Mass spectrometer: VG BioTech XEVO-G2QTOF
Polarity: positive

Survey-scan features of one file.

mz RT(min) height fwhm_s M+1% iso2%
170.095 11.51 4.0e2 2 - -
187.128 11.51 3.2e2 1 - -
233.081 11.51 4.5e2 1 - -
115.086 11.51 2.7e2 1 - -
647.236 11.52 5.7e2 1 - -
415.284 11.52 2.7e2 1 - -
693.225 11.52 3.1e2 1 - -
689.236 11.52 4.0e2 2 - -
695.269 11.52 3.0e2 1 - -
638.288 11.52 3.1e2 0 - -
677.238 11.52 2.8e2 2 - -
621.276 11.53 5.3e2 1 - -
710.393 11.53 2.6e2 3 - -
1254.542 11.53 4.3e2 2 - -
1215.579 11.53 3.7e2 1 61 -
694.228 11.53 3.5e2 2 - -
671.273 11.53 3.4e2 2 - -
158.096 11.53 2.8e2 2 - -
622.297 11.53 2.8e2 1 - -
245.120 11.53 3.0e2 1 - -
653.292 11.53 3.4e2 1 - -
693.236 11.53 5.9e2 2 39 -
652.304 11.53 4.0e2 1 - -
289.140 11.54 5.1e2 1 - -
638.271 11.54 3.9e2 1 - -
503.336 11.54 3.1e2 1 - -
182.194 11.54 2.7e2 1 - -
630.278 11.54 5.3e2 2 - -
215.128 11.54 4.5e2 1 - -
215.124 11.54 5.0e2 1 - -
621.264 11.54 4.3e2 1 - -
338.339 11.54 3.9e2 1 - -
605.273 11.54 3.6e2 2 - -
102.128 11.54 3.3e2 1 - -
656.283 11.54 3.2e2 1 - -
174.128 11.55 5.6e2 3 - -
623.289 11.55 4.1e2 0 40 -
249.204 11.55 3.2e2 2 - -
422.304 11.55 3.3e2 1 - -
655.274 11.55 6.0e2 1 - -
693.220 11.55 3.1e2 1 - -
273.172 11.56 5.7e2 1 - -
415.282 11.56 3.1e2 1 - -
279.089 11.56 6.2e2 1 - -
215.129 11.56 4.2e2 1 - -
591.382 11.56 3.2e2 1 - -
231.101 11.57 4.9e2 1 - -
215.126 11.57 5.4e2 2 - -
233.081 11.57 4.3e2 2 - -
429.237 11.58 6.1e2 1 37 -
182.191 11.58 5.0e2 4 - -
146.984 11.58 3.1e2 1 - -
130.160 11.58 2.8e2 1 - -
231.099 11.59 3.7e2 1 - -
249.205 11.59 3.1e2 2 - -
102.129 11.59 2.7e2 2 - -
609.306 11.59 3.1e2 1 - -
647.251 11.59 2.7e2 0 - -
171.150 11.60 4.9e2 7 - -
139.915 11.60 3.4e2 2 - -
635.411 11.60 2.8e2 1 - -
547.363 11.60 2.7e2 1 - -
207.160 11.60 3.5e2 1 - -
233.079 11.60 6.3e2 5 - -
182.190 11.60 3.4e2 3 - -
217.105 11.60 3.2e2 2 - -
174.127 11.60 5.6e2 1 - -
449.196 11.60 4.3e2 2 - -
442.283 11.61 3.2e2 2 - -
229.141 11.61 5.0e2 5 - -
215.125 11.61 6.2e2 4 - -
338.343 11.62 3.1e2 2 - -
234.013 11.62 2.8e2 2 - -
422.302 11.62 3.9e2 1 31 -
289.142 11.62 4.6e2 2 - -
336.329 11.62 2.6e2 1 - -
231.101 11.62 4.7e2 2 - -
104.106 11.62 4.1e2 1 - -
229.141 11.63 6.0e2 1 - -
217.105 11.63 3.3e2 2 - -
102.128 11.63 4.0e2 1 - -
429.235 11.64 5.5e2 1 44 -
207.160 11.64 3.0e2 2 - -
170.096 11.64 4.4e2 3 - -
375.208 11.64 6.2e2 1 - -
122.926 11.64 3.4e2 1 - -
645.261 11.64 3.0e2 1 - -
375.224 11.65 4.4e2 1 - -
171.146 11.65 3.4e2 2 - -
174.128 11.65 6.4e2 3 - -
130.160 11.65 3.2e2 1 - -
182.190 11.65 4.6e2 3 - -
646.253 11.65 2.9e2 1 - -
279.089 11.66 5.1e2 1 17 -
422.302 11.66 2.9e2 0 - -
591.388 11.66 2.7e2 1 - -
217.105 11.66 3.7e2 1 - -
289.143 11.67 5.3e2 1 - -
459.304 11.67 3.0e2 1 - -
249.206 11.67 4.0e2 2 - -
422.303 11.67 2.9e2 0 - -
608.292 11.67 3.4e2 1 - -
279.098 11.67 4.4e2 1 - -
251.184 11.67 2.8e2 2 - -
273.110 11.67 2.7e2 1 - -
804.544 11.68 4.8e2 1 - -
234.020 11.68 4.2e2 2 - -
146.984 11.68 3.4e2 1 - -
422.324 11.68 5.9e2 1 - -
273.175 11.68 4.5e2 1 - -
174.130 11.68 3.7e2 1 - -
432.242 11.69 4.7e2 1 - -
170.100 11.69 3.0e2 1 - -
199.182 11.69 3.2e2 1 - -
231.098 11.69 3.8e2 2 - -
368.298 11.70 3.1e2 1 25 -
122.922 11.70 2.8e2 1 - -
289.137 11.70 3.9e2 1 - -
122.925 11.70 2.8e2 2 - -
432.248 11.70 3.8e2 1 - -
261.148 11.71 3.2e2 2 - -
803.552 11.71 4.4e2 0 78 -
414.266 11.71 5.5e2 1 - -
415.285 11.72 2.8e2 1 - -
229.140 11.72 4.1e2 2 - -
354.284 11.72 3.0e2 3 - -
215.128 11.72 4.0e2 2 - -
289.142 11.72 4.6e2 3 - -
129.053 11.72 2.7e2 3 - -
233.077 11.73 3.5e2 2 - -
259.190 11.73 3.3e2 1 - -
338.350 11.73 2.7e2 1 - -
234.022 11.73 3.5e2 2 - -
130.159 11.73 3.2e2 1 - -
402.363 11.73 3.0e2 1 - -
231.103 11.73 3.8e2 3 - -
368.299 11.73 3.3e2 1 - -
174.128 11.73 5.9e2 13 - -
129.057 11.73 2.6e2 1 - -
182.188 11.74 3.1e2 1 - -
402.357 11.74 6.3e2 1 - -
431.236 11.74 6.1e2 1 - -
289.140 11.74 5.6e2 1 - -
273.167 11.74 6.1e2 4 - -
414.268 11.74 3.3e2 2 - -
139.914 11.75 3.6e2 2 - -
229.139 11.75 3.0e2 1 - -
607.287 11.75 2.7e2 2 - -
279.155 11.75 2.7e2 1 - -
170.094 11.76 3.4e2 1 - -
217.107 11.76 3.9e2 2 - -
234.015 11.76 3.1e2 0 - -
130.155 11.76 2.7e2 1 - -
422.307 11.76 3.7e2 2 - -
375.229 11.76 2.7e2 0 - -
231.095 11.77 2.7e2 1 - -
229.143 11.77 5.0e2 1 - -
415.279 11.77 3.2e2 2 - -
249.206 11.77 4.0e2 1 - -
171.151 11.77 4.6e2 2 - -
102.128 11.77 2.9e2 1 - -
146.981 11.77 5.8e2 16 - -
112.087 11.77 5.7e2 2 - -
217.105 11.77 4.3e2 1 - -
411.279 11.77 2.7e2 2 - -
413.271 11.78 3.4e2 1 - -
368.304 11.78 3.2e2 1 - -
103.956 11.78 3.2e2 1 - -
170.095 11.78 3.1e2 1 - -
174.133 11.78 3.0e2 1 - -
338.342 11.78 2.7e2 2 - -
112.084 11.78 3.0e2 1 - -
174.131 11.79 4.1e2 1 - -
249.211 11.79 3.8e2 1 - -
158.097 11.79 3.3e2 2 - -
723.141 11.80 3.2e2 1 35 -
759.410 11.80 2.6e2 1 - -
245.115 11.80 6.3e2 1 - -
229.140 11.80 4.4e2 1 - -
765.519 11.80 3.3e2 1 - -
115.086 11.80 3.2e2 1 - -
173.079 11.80 2.7e2 2 - -
130.160 11.80 3.2e2 2 - -
187.126 11.80 2.7e2 1 - -
231.101 11.80 5.1e2 1 - -
430.245 11.81 3.1e2 1 - -
170.097 11.81 4.8e2 1 - -
182.191 11.81 4.7e2 3 - -
327.194 11.81 3.2e2 1 - -
158.095 11.81 2.9e2 4 20 -
234.020 11.82 5.6e2 2 - -
104.106 11.82 3.7e2 3 - -
182.196 11.82 2.9e2 1 - -
233.080 11.82 5.0e2 6 - -
289.141 11.82 3.6e2 2 - -
215.126 11.82 5.8e2 4 - -
171.149 11.83 4.9e2 2 - -
174.125 11.83 3.7e2 1 - -
279.095 11.83 6.4e2 1 - -
182.191 11.83 4.2e2 2 - -
